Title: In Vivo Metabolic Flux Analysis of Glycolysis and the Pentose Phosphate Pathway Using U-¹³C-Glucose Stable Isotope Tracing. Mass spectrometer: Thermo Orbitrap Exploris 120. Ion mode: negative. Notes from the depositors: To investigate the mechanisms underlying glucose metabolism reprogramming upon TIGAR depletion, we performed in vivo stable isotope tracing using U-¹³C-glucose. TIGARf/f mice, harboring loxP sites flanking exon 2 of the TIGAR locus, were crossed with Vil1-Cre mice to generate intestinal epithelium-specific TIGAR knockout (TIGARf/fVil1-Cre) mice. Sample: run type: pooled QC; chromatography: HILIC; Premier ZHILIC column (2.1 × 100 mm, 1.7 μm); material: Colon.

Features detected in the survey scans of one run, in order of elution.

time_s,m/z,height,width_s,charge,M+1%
205,191.0197,1.1e6,11,1,9
205,228.9934,1.0e6,6,-,-
205,176.8591,5.4e5,4,-,-
205,208.9859,5.0e5,5,-,-
205,101.0244,4.2e5,9,-,-
205,232.9247,3.5e5,9,-,-
205,300.0395,3.4e5,10,-,-
205,521.9834,2.8e5,10,-,-
206,158.9391,8.8e5,4,-,-
206,111.0088,5.4e5,7,-,-
206,167.0210,5.1e5,1,-,-
206,221.9581,4.7e5,2,-,-
206,245.0434,3.1e5,5,-,-
206,283.0299,2.6e5,3,-,-
206,92.9280,2.0e6,2,-,-
206,134.8973,3.7e5,4,-,-
206,132.9002,7.6e5,5,-,-
206,350.1092,5.3e5,6,-,-
206,164.8344,5.0e5,2,-,-
206,166.9838,2.5e5,8,-,-
207,134.8837,5.8e5,9,-,-
207,176.8592,4.0e5,2,-,-
207,160.8420,1.1e6,5,-,-
207,199.0725,2.6e5,3,-,-
207,135.8948,2.0e6,4,-,-
207,219.0455,5.0e5,6,-,-
207,130.0874,4.4e5,12,-,-
208,178.0720,3.0e5,9,-,-
208,70.9461,2.9e5,8,-,-
208,176.8590,2.9e5,3,-,-
208,158.9391,8.1e5,5,-,-
209,80.9652,2.4e6,5,-,-
209,322.1144,1.6e6,3,1,14
209,187.0420,2.9e5,4,-,-
209,337.0443,2.1e6,3,1,12
209,198.9543,8.3e5,7,-,-
209,394.9903,7.0e5,3,1,19
209,119.0350,3.6e5,8,-,-
209,78.9590,3.5e5,7,-,-
209,128.0354,1.3e6,3,-,-
209,838.0063,2.8e5,4,1,53
209,99.9258,7.7e5,4,-,-
210,94.9251,8.6e5,3,-,-
210,114.0561,4.3e5,9,-,-
210,140.9759,2.9e5,6,-,-
210,87.0087,3.4e5,10,-,-
210,133.0143,2.9e5,7,-,-
210,92.9280,1.3e6,2,-,-
210,182.8616,4.6e5,2,-,-
210,142.9729,3.2e5,5,-,-
210,239.0772,1.6e6,6,-,-
211,131.8900,1.3e6,2,-,-
211,276.9316,9.7e5,7,-,-
211,82.9541,6.6e5,5,-,-
211,96.9696,5.5e5,7,-,-
211,306.0766,4.9e5,9,-,-
211,110.9261,3.2e5,3,-,-
211,149.0456,8.3e5,8,-,-
211,361.0906,6.7e5,3,-,-
211,258.9211,5.1e5,8,-,-
211,218.1034,3.4e5,6,-,-
211,275.9353,3.0e5,3,-,-
211,363.0877,2.6e5,3,-,-
211,92.9280,2.1e6,1,-,-
211,94.9251,1.5e6,1,-,-
211,146.0459,1.1e6,1,-,-
211,133.8871,4.2e5,8,-,-
212,312.9083,4.1e5,2,-,-
212,197.8079,1.5e6,2,-,-
212,74.0247,7.3e5,3,-,-
212,176.8593,4.9e5,4,-,-
212,163.8367,3.7e5,2,-,-
212,110.8990,3.6e5,2,-,-
212,165.8334,3.5e5,4,-,-
212,154.9157,2.8e5,3,-,-
212,201.0254,1.9e6,1,-,-
212,155.9111,1.8e6,2,1,8
212,302.0551,1.8e6,2,1,9
212,194.9058,1.5e6,2,-,-
212,142.9986,1.3e6,4,-,-
212,132.9002,1.2e6,3,-,-
212,116.9286,8.6e5,3,-,-
212,116.0354,7.4e5,2,-,-
212,182.8566,5.8e5,11,-,-
212,165.8326,5.4e5,2,-,-
212,108.9020,5.3e5,2,-,-
212,98.9490,5.3e5,4,-,-
212,163.8358,5.1e5,2,-,-
212,152.9367,4.9e5,5,-,-
212,112.9881,4.4e5,3,-,-
212,88.0404,4.0e5,9,-,-
212,256.2363,3.8e5,10,-,-
212,179.8571,3.7e5,5,-,-
212,159.9055,3.1e5,2,-,-
212,96.9221,3.1e5,3,-,-
212,100.9461,3.0e5,3,-,-
212,173.0091,1.7e6,5,1,10
212,165.8410,6.5e5,3,-,-
212,182.8616,6.4e5,2,-,-
212,163.8439,6.2e5,3,-,-
212,172.8320,5.4e5,5,-,-
212,90.0277,3.6e5,8,-,-
212,176.8768,2.6e5,2,-,-
213,255.8221,3.4e5,3,-,-
213,141.0169,5.9e5,2,-,-
213,174.8271,3.9e5,5,-,-
213,168.8361,1.7e6,3,-,-
213,92.9280,1.2e6,1,-,-
213,199.8050,1.0e6,12,-,-
213,174.8291,7.6e5,6,-,-
213,153.8686,7.2e5,3,-,-
213,155.8656,4.9e5,3,-,-
213,292.7121,3.7e5,1,-,-
213,182.9301,2.9e5,2,-,-
213,296.7053,2.7e5,2,-,-
213,294.7086,3.5e5,2,-,-
213,201.8020,2.6e5,4,-,-
214,217.0030,1.1e6,2,-,-
214,141.0169,8.6e5,1,-,-
214,135.8949,9.2e5,2,-,-
214,219.8454,3.9e5,4,-,-
214,257.8192,3.8e5,2,-,-
214,221.8425,2.7e5,4,-,-
215,187.8847,3.5e5,2,-,-
215,102.0561,6.1e5,2,1,6
215,85.0043,3.9e5,8,-,-
215,191.9838,3.6e5,4,-,-
215,144.8664,3.4e5,3,-,-
215,190.8593,3.4e5,3,-,-
215,402.1172,3.3e5,4,1,18
215,146.8635,2.8e5,3,-,-
215,176.9811,2.7e5,5,1,20
216,168.8362,1.5e6,3,-,-
216,102.0561,6.1e5,2,1,6
216,230.9270,4.7e5,3,-,-
216,232.9240,2.7e5,3,-,-
216,187.8848,4.2e5,3,-,-
216,211.9292,4.5e5,6,-,-
216,189.8818,3.0e5,4,-,-
217,191.9838,4.0e5,5,-,-
217,116.9286,1.6e6,5,-,-
217,194.9059,5.0e5,4,-,-
217,217.0030,1.2e6,6,1,8
217,203.0231,5.5e5,9,-,-
217,158.9391,5.3e5,6,-,-
218,234.9758,2.3e6,9,-,-
218,236.9713,9.2e5,9,-,-
218,129.0194,4.9e5,2,-,-
218,116.9725,4.5e5,3,-,-
219,142.9986,1.1e6,2,-,-
219,191.0197,3.0e5,3,-,-
219,167.0132,2.9e5,2,-,-
219,215.0328,1.3e6,2,1,8
219,129.0194,8.1e5,1,-,-
219,110.9853,6.3e5,1,-,-
219,149.0455,4.1e5,3,-,-
219,187.0724,3.6e5,2,1,6
219,300.0395,3.3e5,3,1,16
219,71.0139,7.7e5,1,1,5
219,179.0561,7.2e5,2,1,7
219,85.0043,4.2e5,3,-,-
219,441.2032,4.2e5,8,-,-
219,113.0244,3.3e5,1,1,14
219,119.0350,3.0e5,2,-,-
219,212.0235,2.6e5,2,-,-
220,101.0244,5.0e5,2,-,-
220,204.1241,4.3e5,2,1,11
220,85.0295,3.7e5,2,-,-
220,102.0561,3.0e5,3,-,-
220,396.2180,2.8e5,2,1,28
220,208.1191,1.3e6,1,1,8
220,110.9853,4.2e5,1,-,-
220,141.0170,1.9e6,5,1,4
221,434.9480,6.0e5,11,-,-
221,333.9507,6.2e5,14,-,-
221,630.9018,4.3e5,10,-,-
221,71.8755,4.3e5,1,-,-
221,728.8789,3.0e5,9,-,-
221,310.9344,4.0e5,12,-,-
222,506.8883,3.1e5,13,-,-
222,604.8655,3.0e5,13,-,-
222,139.9755,2.7e5,5,-,-
222,132.9464,3.4e5,7,-,-
222,426.8775,2.7e5,6,-,-
222,982.7401,3.7e5,9,-,-
223,338.9290,4.6e5,4,-,-
223,356.9410,1.3e6,4,1,13
223,203.0866,1.1e6,4,-,-
223,82.7619,7.0e5,4,-,-
223,201.0710,6.3e5,4,-,-
223,93.6484,4.0e5,3,-,-
223,328.9005,3.3e5,5,-,-
223,990.7952,3.1e5,1,2,65
223,650.8716,2.1e6,4,1,17
223,748.8489,2.0e6,4,1,23
223,1038.7832,1.5e6,4,1,40
223,846.8261,1.5e6,4,1,17
223,552.8945,1.4e6,4,1,13
223,71.8755,1.3e6,3,-,-
223,454.9175,1.3e6,4,1,14
223,142.9752,6.3e5,4,-,-
223,72.0975,5.6e5,4,-,-
223,408.9113,4.0e5,13,-,-
223,82.9839,3.5e5,4,-,-
223,436.9062,3.2e5,4,-,-
223,202.0788,2.3e6,4,1,16
223,944.8033,8.5e5,4,1,23
224,396.9794,6.0e5,10,1,24
224,257.9693,3.2e5,4,-,-
224,431.9275,8.2e5,11,-,-
224,686.8110,8.0e5,12,1,19
224,588.8340,5.6e5,14,-,-
224,980.7413,4.8e5,8,-,-
224,531.9027,2.7e5,10,-,-
224,356.9474,2.6e5,4,-,-
225,141.0169,1.4e6,3,-,-
225,529.9046,9.2e5,9,-,-
225,784.7880,8.8e5,11,-,-
225,882.7649,6.2e5,10,1,28
225,430.9298,2.7e5,11,-,-
225,112.0517,3.8e5,14,-,-
225,528.9067,3.3e5,10,-,-
225,494.9565,6.4e5,9,-,-
226,786.7862,4.5e5,11,1,26
226,884.7633,4.3e5,10,1,25
226,332.9528,3.8e5,11,-,-
226,299.0025,6.4e5,11,-,-
226,156.9871,3.0e5,4,-,-
227,532.9249,3.5e5,6,-,-
227,336.9710,9.0e5,8,-,-
228,217.0030,7.8e5,4,-,-
228,195.0444,3.3e5,2,-,-
228,419.0638,3.0e5,3,-,-
228,238.9939,4.9e5,8,1,10
228,141.0169,2.3e6,4,-,-
229,208.1190,1.0e6,2,-,-
229,205.0717,5.3e5,4,1,11
229,89.0244,2.4e6,5,-,-
229,158.9890,1.1e6,1,-,-
230,158.9889,1.0e6,1,-,-
230,234.9758,2.3e6,6,-,-
230,102.0560,2.8e5,2,-,-
231,141.0170,2.0e6,7,-,-
231,158.9890,8.3e5,4,-,-
231,102.0560,5.0e5,1,1,7
232,221.0307,4.4e5,5,-,-
232,211.0823,4.2e5,3,1,10
232,201.1245,8.9e5,3,1,11
232,191.9838,3.2e5,8,-,-
233,234.9758,2.3e6,2,-,-
233,105.0193,7.3e5,3,-,-
233,242.0435,1.2e6,3,1,6
233,236.9713,9.2e5,17,-,-
233,208.1190,1.8e6,6,1,10
233,173.0568,7.0e5,3,1,7
233,204.1241,5.1e5,10,-,-
233,396.2180,3.4e5,12,1,29
233,119.0170,3.4e5,9,-,-
233,124.0074,3.2e5,1,-,-
234,166.0292,1.8e6,3,1,3
234,105.0193,1.0e6,2,-,-
234,124.0074,3.8e5,2,-,-
235,87.0087,4.4e5,3,-,-
235,99.0087,2.9e5,3,-,-
235,129.0194,9.8e5,6,-,-
235,75.0087,4.5e5,2,-,-
236,234.9758,2.4e6,7,-,-
236,350.1092,9.5e5,6,1,22
236,103.0037,4.0e5,3,-,-
236,161.0455,1.4e6,2,-,-
236,300.0395,9.7e5,5,1,11
236,87.0087,5.7e5,3,-,-
236,143.0350,5.2e5,2,-,-
236,145.0143,4.3e5,3,-,-
237,167.0210,5.0e5,1,-,-
237,203.0231,5.3e5,10,-,-
237,112.0517,3.0e5,1,-,-
237,199.0014,2.7e5,3,-,-
238,161.0456,2.0e6,1,1,9
238,105.0193,2.0e6,4,1,5
238,146.0823,1.9e6,3,1,6
238,220.1191,5.6e5,3,-,-
238,99.0452,2.6e5,4,-,-
238,217.0030,8.6e5,9,-,-
238,124.0074,7.1e5,1,-,-
238,135.0299,4.6e5,1,-,-
238,73.0295,2.9e5,13,-,-
238,103.0037,5.8e5,2,-,-
238,168.0243,4.7e5,1,-,-
238,75.0088,1.3e6,3,-,-
238,142.9986,9.2e5,3,-,-
239,130.0510,1.7e6,2,1,6
239,143.0350,8.2e5,4,-,-
239,185.0762,3.8e5,5,-,-
239,161.0456,2.0e6,2,-,-
239,173.0092,5.4e5,4,-,-
239,203.0231,5.4e5,4,-,-
239,202.0263,4.8e5,17,-,-
239,441.2031,4.1e5,16,1,30
239,191.9838,3.6e5,2,-,-
239,99.0088,8.1e5,6,-,-
239,173.0931,4.6e5,3,-,-
239,85.0043,3.5e5,4,-,-
239,135.0299,2.0e6,2,-,-
239,156.9910,1.0e6,2,-,-
239,221.9844,4.5e5,2,-,-
239,149.0455,3.3e5,4,-,-
239,342.0265,3.1e5,1,-,-
240,79.9573,1.2e6,1,-,-
240,116.9286,9.6e5,2,-,-
240,71.0138,6.3e5,4,-,-
240,217.0031,6.1e5,2,-,-
240,158.9391,5.2e5,4,-,-
240,226.9964,3.6e5,2,-,-
240,183.0662,9.7e5,3,-,-
240,168.9894,4.4e5,25,-,-
240,96.0203,2.9e5,3,-,-
240,335.0495,2.5e6,2,1,13
240,135.0299,2.0e6,2,-,-
240,574.9634,6.5e5,1,-,-
240,115.0038,5.6e5,1,-,-
240,449.9485,3.7e5,1,-,-
241,537.0074,1.2e6,4,1,11
241,411.9926,4.8e5,5,-,-
241,592.9270,4.4e5,1,-,-
241,396.0061,4.3e5,4,-,-
241,119.0350,3.6e5,2,-,-
241,824.9922,3.3e5,1,-,-
241,593.9248,2.8e5,1,-,-
241,699.9777,2.8e5,1,-,-
241,115.0037,8.8e5,5,-,-
241,168.0181,7.4e5,3,-,-
241,787.0367,7.1e5,2,1,21
241,267.9462,3.9e5,2,-,-
241,662.0220,3.7e5,2,-,-
241,266.0191,3.1e5,3,-,-
241,134.8947,1.4e6,2,-,-
241,244.9395,1.4e6,2,1,7
241,226.9290,1.3e6,2,-,-
241,261.9786,4.7e5,1,-,-
241,136.8917,4.2e5,2,-,-
241,912.0512,3.9e5,2,-,-
241,71.0139,9.6e5,6,-,-
241,154.9442,3.5e5,2,-,-
242,270.0653,1.2e6,2,1,19
242,166.0179,7.3e5,2,-,-
242,205.9221,1.0e6,3,-,-
242,223.9327,5.1e5,3,-,-
242,250.0212,3.1e5,1,-,-
242,999.1095,1.6e6,2,1,49
242,430.9541,1.3e6,3,-,-
242,80.9652,5.1e5,4,-,-
242,83.2317,3.3e5,2,-,-
242,119.9761,3.3e5,5,-,-
242,936.6028,2.9e5,1,2,87
242,753.0729,2.6e5,2,-,-
243,203.0866,1.7e6,4,-,-
243,429.9564,7.4e5,3,-,-
243,106.9808,7.0e5,3,-,-
243,431.9517,4.4e5,2,-,-
243,880.1500,1.1e6,2,1,19
243,1005.1642,3.0e5,2,-,-
243,150.0230,2.9e5,3,-,-
243,630.1208,2.0e6,2,1,22
243,125.0045,1.8e6,3,-,-
243,755.1353,1.3e6,2,1,25
243,81.9531,6.4e5,3,-,-
243,112.0517,1.9e6,1,-,-
243,380.0915,9.3e5,2,-,-
243,229.9874,6.4e5,3,-,-
243,270.0289,3.1e5,3,-,-
244,505.1062,2.3e6,2,1,10
244,886.2049,4.9e5,2,1,31
244,761.1898,2.9e5,2,-,-
244,130.0622,2.5e6,1,-,-
244,191.0197,1.7e6,3,-,-
244,201.0710,9.1e5,5,-,-
244,636.1756,6.9e5,2,-,-
244,185.0125,6.1e5,2,-,-
244,111.0088,4.9e5,4,-,-
244,511.1610,4.8e5,2,-,-
244,87.0087,4.2e5,9,-,-
244,163.0612,3.0e5,2,-,-
244,135.0299,2.5e6,1,-,-
244,101.0244,4.8e5,3,-,-
244,282.0289,2.6e5,3,-,-
245,89.0244,2.5e6,4,-,-
245,211.0394,7.7e5,2,-,-
245,332.0446,5.4e5,4,-,-
245,648.2853,3.8e5,2,-,-
245,99.0451,3.2e5,2,-,-
245,779.3546,4.1e5,2,1,35
245,161.0455,1.7e6,4,-,-
245,103.0037,8.9e5,4,-,-
245,133.0142,8.3e5,3,-,-
245,418.1832,5.6e5,2,-,-
245,72.9931,4.4e5,4,-,-
245,185.0762,3.3e5,4,-,-
245,189.0878,3.3e5,1,-,-
245,287.9943,3.1e5,3,-,-
